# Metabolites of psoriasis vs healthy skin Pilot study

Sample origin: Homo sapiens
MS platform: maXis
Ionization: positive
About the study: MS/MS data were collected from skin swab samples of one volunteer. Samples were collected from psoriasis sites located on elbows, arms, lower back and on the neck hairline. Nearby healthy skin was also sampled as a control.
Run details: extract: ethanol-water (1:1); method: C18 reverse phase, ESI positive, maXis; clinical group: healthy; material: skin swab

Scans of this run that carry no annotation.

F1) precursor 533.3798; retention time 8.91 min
mz=533.381 int=1.00
mz=233.130 int=0.05
mz=255.214 int=0.04
mz=139.074 int=0.04
mz=210.118 int=0.04
mz=127.083 int=0.03
mz=247.208 int=0.03
mz=111.048 int=0.03
mz=355.310 int=0.03
mz=495.414 int=0.03

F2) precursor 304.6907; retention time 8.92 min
mz=118.967 int=1.00
mz=294.687 int=0.78
mz=251.919 int=0.62
mz=139.991 int=0.60
mz=113.062 int=0.56
mz=207.036 int=0.55
mz=294.180 int=0.53
mz=172.981 int=0.53
mz=237.041 int=0.53
mz=260.174 int=0.53

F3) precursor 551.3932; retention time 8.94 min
mz=551.392 int=1.00
mz=109.100 int=0.22
mz=279.160 int=0.22
mz=538.002 int=0.21
mz=293.172 int=0.16
mz=159.078 int=0.16
mz=549.405 int=0.16
mz=296.156 int=0.15
mz=385.207 int=0.15
mz=534.492 int=0.15

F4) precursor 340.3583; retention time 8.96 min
mz=340.358 int=1.00
mz=239.121 int=0.14
mz=338.287 int=0.12
mz=179.222 int=0.12
mz=270.156 int=0.11
mz=232.012 int=0.10
mz=338.333 int=0.08
mz=133.084 int=0.07
mz=241.144 int=0.07
mz=159.025 int=0.06

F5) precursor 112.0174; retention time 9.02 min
mz=106.014 int=1.00
mz=107.012 int=0.66
mz=109.018 int=0.56
mz=97.008 int=0.52
mz=112.018 int=0.39
mz=98.004 int=0.38
mz=88.999 int=0.30
mz=110.014 int=0.17
mz=108.955 int=0.12

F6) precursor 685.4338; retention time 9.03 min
mz=685.430 int=1.00
mz=227.123 int=0.21
mz=683.552 int=0.20
mz=139.149 int=0.19
mz=411.359 int=0.19
mz=168.044 int=0.17
mz=329.084 int=0.17
mz=617.716 int=0.17
mz=115.073 int=0.17
mz=159.115 int=0.16

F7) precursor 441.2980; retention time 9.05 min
mz=282.836 int=1.00
mz=284.121 int=0.92
mz=354.734 int=0.91
mz=178.901 int=0.88
mz=98.987 int=0.85
mz=101.065 int=0.82
mz=146.068 int=0.82
mz=284.818 int=0.77
mz=205.200 int=0.74
mz=408.362 int=0.74

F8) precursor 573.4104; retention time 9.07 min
mz=573.411 int=1.00
mz=317.174 int=0.82
mz=318.176 int=0.11
mz=571.384 int=0.09
mz=570.465 int=0.09
mz=411.369 int=0.08
mz=179.185 int=0.08
mz=238.921 int=0.07
mz=169.103 int=0.07
mz=537.423 int=0.07

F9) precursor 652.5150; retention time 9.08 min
mz=649.477 int=1.00
mz=212.242 int=0.93
mz=213.164 int=0.93
mz=637.514 int=0.86
mz=396.369 int=0.84
mz=370.791 int=0.75
mz=144.081 int=0.73
mz=411.361 int=0.72
mz=529.382 int=0.71
mz=189.113 int=0.70

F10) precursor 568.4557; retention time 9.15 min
mz=164.921 int=1.00
mz=295.193 int=1.00
mz=296.190 int=0.80
mz=195.101 int=0.75
mz=183.100 int=0.56
mz=278.189 int=0.45
mz=161.019 int=0.45
mz=151.106 int=0.41
mz=184.893 int=0.40
mz=154.083 int=0.39

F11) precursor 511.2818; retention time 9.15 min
mz=142.939 int=1.00
mz=211.136 int=0.70
mz=101.060 int=0.30
mz=160.949 int=0.22
mz=139.132 int=0.19
mz=99.045 int=0.19
mz=133.082 int=0.18
mz=242.858 int=0.18
mz=123.932 int=0.18
mz=161.085 int=0.17

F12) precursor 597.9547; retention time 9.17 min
mz=173.154 int=1.00
mz=243.177 int=0.62
mz=117.091 int=0.55
mz=115.114 int=0.47
mz=231.193 int=0.45
mz=485.340 int=0.39
mz=272.199 int=0.38
mz=81.031 int=0.37
mz=214.154 int=0.37
mz=183.099 int=0.36

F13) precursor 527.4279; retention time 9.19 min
mz=527.432 int=1.00
mz=142.938 int=0.22
mz=525.412 int=0.17
mz=88.094 int=0.15
mz=219.014 int=0.15
mz=190.934 int=0.14
mz=467.377 int=0.12
mz=111.080 int=0.12
mz=139.076 int=0.12
mz=383.348 int=0.12

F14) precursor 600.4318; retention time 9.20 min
mz=173.153 int=1.00
mz=115.111 int=0.77
mz=317.174 int=0.74
mz=405.331 int=0.50
mz=117.090 int=0.48
mz=174.158 int=0.46
mz=175.127 int=0.46
mz=411.362 int=0.41
mz=185.137 int=0.39
mz=600.431 int=0.39

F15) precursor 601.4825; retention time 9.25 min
mz=413.382 int=1.00
mz=395.365 int=0.76
mz=599.440 int=0.76
mz=241.951 int=0.73
mz=255.230 int=0.73
mz=157.105 int=0.71
mz=127.146 int=0.63
mz=410.349 int=0.63
mz=211.097 int=0.62
mz=99.116 int=0.61

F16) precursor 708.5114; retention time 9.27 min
mz=663.463 int=1.00
mz=439.204 int=0.87
mz=551.335 int=0.60
mz=383.143 int=0.58
mz=531.435 int=0.58
mz=607.385 int=0.55
mz=708.514 int=0.55
mz=123.081 int=0.53
mz=234.081 int=0.53
mz=177.110 int=0.52

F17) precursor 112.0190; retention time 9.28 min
mz=88.006 int=1.00
mz=100.013 int=1.00
mz=98.004 int=0.91
mz=109.015 int=0.90
mz=110.022 int=0.90
mz=98.961 int=0.86
mz=106.088 int=0.81
mz=110.122 int=0.71
mz=107.011 int=0.63
mz=110.085 int=0.54

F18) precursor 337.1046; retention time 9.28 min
mz=337.108 int=1.00
mz=114.092 int=0.39
mz=292.886 int=0.32
mz=250.863 int=0.30
mz=297.065 int=0.28
mz=142.119 int=0.25
mz=335.186 int=0.23
mz=200.864 int=0.22
mz=319.278 int=0.20
mz=242.041 int=0.03

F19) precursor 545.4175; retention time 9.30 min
mz=545.419 int=1.00
mz=261.143 int=0.59
mz=505.337 int=0.14
mz=199.966 int=0.13
mz=118.095 int=0.13
mz=165.126 int=0.12
mz=412.777 int=0.12
mz=134.865 int=0.11
mz=286.300 int=0.11
mz=243.949 int=0.10

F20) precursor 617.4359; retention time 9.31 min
mz=617.437 int=1.00
mz=615.434 int=0.21
mz=585.374 int=0.13
mz=161.096 int=0.12
mz=413.376 int=0.12
mz=101.058 int=0.12
mz=557.490 int=0.11
mz=249.118 int=0.11
mz=277.179 int=0.11
mz=334.182 int=0.10

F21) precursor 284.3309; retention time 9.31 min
mz=284.330 int=1.00
mz=251.168 int=0.17
mz=174.861 int=0.14
mz=235.891 int=0.13
mz=233.905 int=0.11
mz=253.904 int=0.10
mz=269.924 int=0.09
mz=216.893 int=0.08
mz=241.271 int=0.08
mz=157.979 int=0.08

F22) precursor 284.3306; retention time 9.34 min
mz=284.332 int=1.00
mz=228.080 int=0.28
mz=261.901 int=0.27
mz=256.881 int=0.21
mz=229.900 int=0.20
mz=241.138 int=0.20
mz=279.911 int=0.19
mz=260.892 int=0.17
mz=220.001 int=0.17
mz=176.141 int=0.16

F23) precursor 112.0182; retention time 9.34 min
mz=109.016 int=1.00
mz=97.008 int=0.90
mz=100.012 int=0.65
mz=101.009 int=0.61
mz=109.880 int=0.30

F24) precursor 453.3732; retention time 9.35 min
mz=453.380 int=1.00
mz=179.180 int=0.62
mz=203.179 int=0.61
mz=393.348 int=0.50
mz=137.132 int=0.46
mz=95.086 int=0.32
mz=187.149 int=0.29
mz=123.129 int=0.29
mz=182.843 int=0.27
mz=121.102 int=0.24

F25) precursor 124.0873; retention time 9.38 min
mz=124.088 int=1.00
mz=120.916 int=0.04

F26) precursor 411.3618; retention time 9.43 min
mz=411.360 int=1.00
mz=268.824 int=0.29
mz=396.316 int=0.23
mz=409.371 int=0.22
mz=284.815 int=0.21
mz=409.335 int=0.21
mz=109.104 int=0.19
mz=325.101 int=0.19
mz=343.826 int=0.19
mz=216.928 int=0.19

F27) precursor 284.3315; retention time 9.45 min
mz=284.330 int=1.00
mz=261.903 int=0.16
mz=262.178 int=0.16
mz=116.970 int=0.14
mz=205.163 int=0.14
mz=269.921 int=0.14
mz=124.089 int=0.12
mz=210.883 int=0.11
mz=255.881 int=0.11
mz=279.911 int=0.11

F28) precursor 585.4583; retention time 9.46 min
mz=585.463 int=1.00
mz=303.155 int=0.44
mz=412.361 int=0.43
mz=529.866 int=0.35
mz=361.226 int=0.35
mz=424.314 int=0.34
mz=226.954 int=0.33
mz=101.094 int=0.31
mz=582.467 int=0.30
mz=358.993 int=0.29

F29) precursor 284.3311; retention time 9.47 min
mz=284.334 int=1.00
mz=279.909 int=0.26
mz=261.898 int=0.17
mz=251.937 int=0.16
mz=159.969 int=0.15
mz=215.883 int=0.15
mz=238.879 int=0.15
mz=174.863 int=0.14
mz=282.167 int=0.13
mz=216.922 int=0.13

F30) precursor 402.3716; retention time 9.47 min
mz=402.373 int=1.00
mz=150.093 int=0.55
mz=82.947 int=0.29
mz=198.868 int=0.26
mz=289.146 int=0.22
mz=185.014 int=0.21
mz=265.177 int=0.20
mz=84.078 int=0.19
mz=209.069 int=0.18
mz=251.121 int=0.17

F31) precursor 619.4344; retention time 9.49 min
mz=619.433 int=1.00
mz=411.364 int=0.21
mz=171.139 int=0.15
mz=617.424 int=0.15
mz=289.687 int=0.12
mz=584.465 int=0.12
mz=307.151 int=0.11
mz=489.443 int=0.11
mz=250.860 int=0.11
mz=617.468 int=0.11

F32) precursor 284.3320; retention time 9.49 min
mz=284.331 int=1.00
mz=279.903 int=0.64
mz=216.925 int=0.46
mz=233.895 int=0.34
mz=265.890 int=0.25
mz=265.102 int=0.24
mz=261.888 int=0.22
mz=90.882 int=0.22
mz=100.937 int=0.20
mz=80.946 int=0.20

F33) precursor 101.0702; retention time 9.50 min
mz=101.069 int=1.00
mz=100.016 int=0.68

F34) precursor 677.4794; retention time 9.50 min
mz=677.476 int=1.00
mz=267.120 int=0.46
mz=408.233 int=0.45
mz=166.129 int=0.44
mz=675.786 int=0.42
mz=438.318 int=0.41
mz=496.292 int=0.40
mz=413.365 int=0.39
mz=506.750 int=0.39
mz=180.989 int=0.37

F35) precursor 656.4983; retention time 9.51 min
mz=411.364 int=1.00
mz=412.361 int=0.61
mz=401.233 int=0.44
mz=117.093 int=0.27
mz=656.500 int=0.27
mz=400.960 int=0.26
mz=379.241 int=0.24
mz=211.143 int=0.24
mz=420.792 int=0.22
mz=411.461 int=0.21

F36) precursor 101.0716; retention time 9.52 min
mz=101.072 int=1.00
mz=95.951 int=0.11

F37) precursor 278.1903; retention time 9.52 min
mz=278.193 int=1.00
mz=233.133 int=0.43
mz=191.080 int=0.32
mz=231.122 int=0.31
mz=135.078 int=0.29
mz=218.107 int=0.28
mz=217.100 int=0.27
mz=97.005 int=0.26
mz=205.101 int=0.24
mz=164.088 int=0.22

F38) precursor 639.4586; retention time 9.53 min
mz=639.458 int=1.00
mz=637.444 int=0.42
mz=637.480 int=0.29
mz=239.087 int=0.25
mz=430.377 int=0.19
mz=636.456 int=0.18
mz=636.589 int=0.18
mz=211.098 int=0.17
mz=391.944 int=0.16
mz=208.047 int=0.16

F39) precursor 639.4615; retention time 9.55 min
mz=639.458 int=1.00
mz=637.485 int=0.57
mz=636.487 int=0.40
mz=173.156 int=0.39
mz=563.401 int=0.36
mz=606.463 int=0.35
mz=609.669 int=0.35
mz=239.200 int=0.34
mz=469.386 int=0.34
mz=272.149 int=0.33

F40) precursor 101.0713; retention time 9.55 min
mz=101.070 int=1.00
mz=84.049 int=0.68

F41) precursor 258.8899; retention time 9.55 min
mz=90.977 int=1.00
mz=163.099 int=0.44
mz=190.901 int=0.40
mz=222.005 int=0.29
mz=153.112 int=0.24
mz=257.203 int=0.22
mz=249.960 int=0.16
mz=216.919 int=0.09

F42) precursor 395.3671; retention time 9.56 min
mz=395.368 int=1.00
mz=323.261 int=0.34
mz=158.970 int=0.32
mz=168.041 int=0.28
mz=147.134 int=0.27
mz=255.204 int=0.23
mz=361.215 int=0.21
mz=133.102 int=0.20
mz=353.324 int=0.20
mz=145.107 int=0.20

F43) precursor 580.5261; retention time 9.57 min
mz=562.523 int=1.00
mz=580.530 int=0.98
mz=314.257 int=0.97
mz=278.285 int=0.76
mz=577.441 int=0.72
mz=158.079 int=0.71
mz=296.291 int=0.66
mz=259.199 int=0.65
mz=452.342 int=0.65
mz=199.166 int=0.64

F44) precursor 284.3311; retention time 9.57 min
mz=284.330 int=1.00
mz=230.868 int=0.20
mz=220.878 int=0.16
mz=121.030 int=0.15
mz=212.883 int=0.14
mz=90.979 int=0.14
mz=279.944 int=0.12
mz=238.871 int=0.12
mz=211.883 int=0.11
mz=266.061 int=0.11

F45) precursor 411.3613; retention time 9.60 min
mz=411.367 int=1.00
mz=95.084 int=0.55
mz=215.134 int=0.52
mz=336.384 int=0.52
mz=405.018 int=0.49
mz=353.829 int=0.47
mz=312.800 int=0.45
mz=351.805 int=0.44
mz=140.072 int=0.43
mz=96.087 int=0.42

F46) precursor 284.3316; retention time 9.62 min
mz=284.333 int=1.00
mz=216.923 int=0.63
mz=80.948 int=0.61
mz=218.920 int=0.38
mz=90.978 int=0.37
mz=116.974 int=0.37
mz=279.957 int=0.32
mz=279.899 int=0.31
mz=265.137 int=0.29
mz=261.899 int=0.28

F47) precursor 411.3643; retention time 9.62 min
mz=411.360 int=1.00
mz=299.272 int=0.24
mz=197.131 int=0.17
mz=168.038 int=0.16
mz=227.123 int=0.16
mz=148.125 int=0.15
mz=257.199 int=0.15
mz=142.119 int=0.14
mz=214.254 int=0.14
mz=298.344 int=0.14

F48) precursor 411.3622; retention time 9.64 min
mz=411.362 int=1.00
mz=153.065 int=0.17
mz=145.104 int=0.15
mz=149.131 int=0.15
mz=409.426 int=0.15
mz=218.919 int=0.13
mz=215.145 int=0.13
mz=153.984 int=0.12
mz=190.901 int=0.12
mz=227.027 int=0.11

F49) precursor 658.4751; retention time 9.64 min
mz=173.153 int=1.00
mz=117.091 int=0.59
mz=115.113 int=0.54
mz=81.033 int=0.46
mz=99.076 int=0.45
mz=411.355 int=0.44
mz=259.138 int=0.40
mz=175.129 int=0.35
mz=166.129 int=0.34
mz=101.094 int=0.33

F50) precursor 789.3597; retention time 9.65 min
mz=621.447 int=1.00
mz=622.450 int=0.32
mz=623.446 int=0.21
mz=787.575 int=0.18
mz=787.544 int=0.17
mz=785.667 int=0.14
mz=775.520 int=0.12
mz=622.543 int=0.12
mz=643.428 int=0.12
mz=669.979 int=0.12

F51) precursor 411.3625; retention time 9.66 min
mz=411.366 int=1.00
mz=115.113 int=0.41
mz=231.210 int=0.41
mz=324.001 int=0.34
mz=345.775 int=0.34
mz=149.136 int=0.33
mz=366.413 int=0.32
mz=217.083 int=0.30
mz=298.877 int=0.30
mz=393.247 int=0.30

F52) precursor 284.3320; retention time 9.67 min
mz=284.332 int=1.00
mz=261.907 int=0.22
mz=251.909 int=0.18
mz=140.060 int=0.16
mz=230.889 int=0.14
mz=211.230 int=0.14
mz=263.903 int=0.13
mz=80.945 int=0.13
mz=235.903 int=0.12
mz=216.920 int=0.12

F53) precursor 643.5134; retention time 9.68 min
mz=643.509 int=1.00
mz=227.129 int=0.23
mz=411.356 int=0.22
mz=94.075 int=0.17
mz=641.487 int=0.16
mz=189.112 int=0.15
mz=228.137 int=0.14
mz=483.362 int=0.14
mz=484.367 int=0.14
mz=183.101 int=0.14

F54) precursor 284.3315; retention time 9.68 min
mz=284.327 int=1.00
mz=261.902 int=0.18
mz=88.109 int=0.17
mz=216.925 int=0.16
mz=233.871 int=0.15
mz=244.972 int=0.15
mz=126.964 int=0.14
mz=229.156 int=0.13
mz=90.975 int=0.12
mz=280.900 int=0.12

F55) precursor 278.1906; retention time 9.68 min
mz=278.192 int=1.00
mz=87.046 int=0.33
mz=233.129 int=0.28
mz=165.055 int=0.25
mz=218.098 int=0.25
mz=231.119 int=0.21
mz=179.081 int=0.20
mz=191.074 int=0.20
mz=149.133 int=0.18
mz=206.215 int=0.14

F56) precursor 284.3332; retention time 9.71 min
mz=284.333 int=1.00
mz=80.946 int=0.27
mz=269.944 int=0.23
mz=216.930 int=0.21
mz=243.884 int=0.16
mz=279.903 int=0.15
mz=198.972 int=0.15
mz=199.129 int=0.14
mz=235.904 int=0.13
mz=243.937 int=0.13

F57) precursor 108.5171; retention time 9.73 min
mz=99.512 int=1.00

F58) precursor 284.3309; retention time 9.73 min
mz=284.332 int=1.00
mz=80.949 int=0.15
mz=218.920 int=0.15
mz=192.873 int=0.13
mz=235.894 int=0.13
mz=231.893 int=0.13
mz=216.923 int=0.13
mz=203.887 int=0.11
mz=158.965 int=0.11
mz=228.891 int=0.11

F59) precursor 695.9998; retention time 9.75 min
mz=696.003 int=1.00
mz=567.325 int=0.67
mz=693.518 int=0.52
mz=662.461 int=0.49
mz=243.173 int=0.48
mz=685.556 int=0.47
mz=265.195 int=0.45
mz=545.872 int=0.43
mz=677.543 int=0.43
mz=283.273 int=0.43

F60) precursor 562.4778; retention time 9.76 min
mz=185.896 int=1.00
mz=227.209 int=1.00
mz=355.284 int=1.00
mz=190.912 int=0.97
mz=280.173 int=0.94
mz=239.249 int=0.92
mz=226.964 int=0.91
mz=229.167 int=0.88
mz=562.476 int=0.83
mz=397.291 int=0.82

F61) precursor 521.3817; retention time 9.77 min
mz=521.385 int=1.00
mz=327.259 int=0.24
mz=155.143 int=0.22
mz=218.953 int=0.20
mz=352.894 int=0.18
mz=355.290 int=0.18
mz=125.130 int=0.17
mz=226.951 int=0.16
mz=123.044 int=0.15
mz=519.503 int=0.15

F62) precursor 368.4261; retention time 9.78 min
mz=368.425 int=1.00
mz=324.331 int=0.31
mz=262.861 int=0.28
mz=256.047 int=0.27
mz=275.050 int=0.26
mz=252.871 int=0.25
mz=345.957 int=0.24
mz=366.132 int=0.24
mz=216.987 int=0.23
mz=158.965 int=0.22

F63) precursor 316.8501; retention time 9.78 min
mz=80.946 int=1.00
mz=148.932 int=0.59
mz=190.907 int=0.50
mz=150.062 int=0.49
mz=132.997 int=0.38
mz=315.196 int=0.30
mz=117.871 int=0.05

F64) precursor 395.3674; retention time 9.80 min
mz=395.369 int=1.00
mz=226.952 int=0.38
mz=131.088 int=0.37
mz=275.273 int=0.33
mz=159.136 int=0.26
mz=107.094 int=0.26
mz=145.101 int=0.25
mz=128.955 int=0.25
mz=208.211 int=0.24
mz=215.094 int=0.24

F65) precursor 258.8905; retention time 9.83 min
mz=90.977 int=1.00
mz=241.138 int=0.62
mz=119.126 int=0.48
mz=173.091 int=0.41
mz=80.949 int=0.36
mz=257.139 int=0.32
mz=190.904 int=0.28

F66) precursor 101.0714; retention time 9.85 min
mz=101.070 int=1.00

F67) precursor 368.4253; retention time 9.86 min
mz=368.426 int=1.00
mz=193.058 int=0.14
mz=82.948 int=0.13
mz=101.062 int=0.13
mz=254.877 int=0.13
mz=301.785 int=0.12
mz=203.895 int=0.12
mz=184.891 int=0.11
mz=320.871 int=0.11
mz=154.999 int=0.11

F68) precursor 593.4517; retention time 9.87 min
mz=590.401 int=1.00
mz=593.451 int=0.98
mz=109.102 int=0.65
mz=590.734 int=0.61
mz=284.291 int=0.55
mz=381.162 int=0.54
mz=591.443 int=0.51
mz=184.887 int=0.50
mz=218.923 int=0.48
mz=369.219 int=0.46

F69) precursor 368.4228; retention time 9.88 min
mz=252.882 int=1.00
mz=269.075 int=0.99
mz=184.889 int=0.71
mz=310.851 int=0.70
mz=186.890 int=0.69
mz=132.956 int=0.64
mz=322.104 int=0.63
mz=226.994 int=0.61
mz=366.140 int=0.61
mz=164.919 int=0.57

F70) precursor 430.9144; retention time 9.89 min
mz=226.950 int=1.00
mz=158.962 int=0.59
mz=194.028 int=0.46
mz=190.020 int=0.34
mz=227.956 int=0.33
mz=429.255 int=0.33
mz=219.017 int=0.31
mz=247.036 int=0.31
mz=90.977 int=0.24
mz=429.325 int=0.24

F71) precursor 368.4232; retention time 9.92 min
mz=368.424 int=1.00
mz=184.888 int=0.23
mz=300.867 int=0.15
mz=221.111 int=0.14
mz=137.070 int=0.13
mz=283.006 int=0.12
mz=185.883 int=0.10
mz=300.798 int=0.09
mz=221.132 int=0.09
mz=253.876 int=0.08

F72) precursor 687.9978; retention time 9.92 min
mz=301.218 int=1.00
mz=234.185 int=0.82
mz=685.482 int=0.74
mz=438.285 int=0.69
mz=216.922 int=0.65
mz=120.990 int=0.63
mz=458.306 int=0.61
mz=375.072 int=0.60
mz=403.192 int=0.59
mz=243.175 int=0.56

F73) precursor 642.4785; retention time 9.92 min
mz=226.951 int=1.00
mz=642.486 int=0.78
mz=268.271 int=0.61
mz=622.891 int=0.58
mz=185.136 int=0.57
mz=99.080 int=0.56
mz=507.399 int=0.54
mz=356.286 int=0.53
mz=484.937 int=0.52
mz=300.288 int=0.51

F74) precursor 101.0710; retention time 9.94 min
mz=101.070 int=1.00

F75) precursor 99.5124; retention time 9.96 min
mz=88.023 int=1.00
mz=97.009 int=0.98
mz=88.004 int=0.74
mz=98.007 int=0.55
mz=97.028 int=0.51
mz=89.000 int=0.27
mz=89.879 int=0.15
mz=80.066 int=0.13
mz=78.999 int=0.13
mz=79.019 int=0.12

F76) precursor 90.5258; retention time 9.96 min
mz=88.023 int=1.00
mz=79.017 int=0.48
mz=87.002 int=0.06
mz=89.001 int=0.06
mz=78.992 int=0.05
mz=74.904 int=0.05
mz=88.095 int=0.05

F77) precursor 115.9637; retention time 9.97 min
mz=115.964 int=1.00
mz=78.072 int=0.37
mz=74.939 int=0.29

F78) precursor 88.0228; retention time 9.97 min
mz=79.018 int=1.00
mz=79.004 int=0.86
mz=88.022 int=0.73
mz=74.935 int=0.58
mz=79.068 int=0.12

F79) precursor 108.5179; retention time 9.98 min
mz=98.013 int=1.00
mz=87.004 int=0.23
mz=89.962 int=0.17
mz=96.009 int=0.14
mz=86.007 int=0.14
mz=88.004 int=0.12
mz=97.007 int=0.11
mz=104.875 int=0.11
mz=100.012 int=0.10
mz=89.005 int=0.09

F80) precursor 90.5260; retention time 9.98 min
mz=88.023 int=1.00
mz=79.017 int=0.54
mz=88.125 int=0.07
mz=80.036 int=0.06
mz=89.006 int=0.06
mz=88.002 int=0.05

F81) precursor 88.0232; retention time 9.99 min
mz=88.021 int=1.00
mz=75.738 int=0.40

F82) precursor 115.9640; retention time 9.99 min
mz=115.963 int=1.00
mz=113.020 int=0.60
mz=113.964 int=0.26
mz=100.947 int=0.24

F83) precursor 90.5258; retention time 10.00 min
mz=88.023 int=1.00
mz=79.017 int=0.32
mz=87.003 int=0.30
mz=80.016 int=0.12
mz=77.997 int=0.11
mz=78.928 int=0.07
mz=87.098 int=0.02
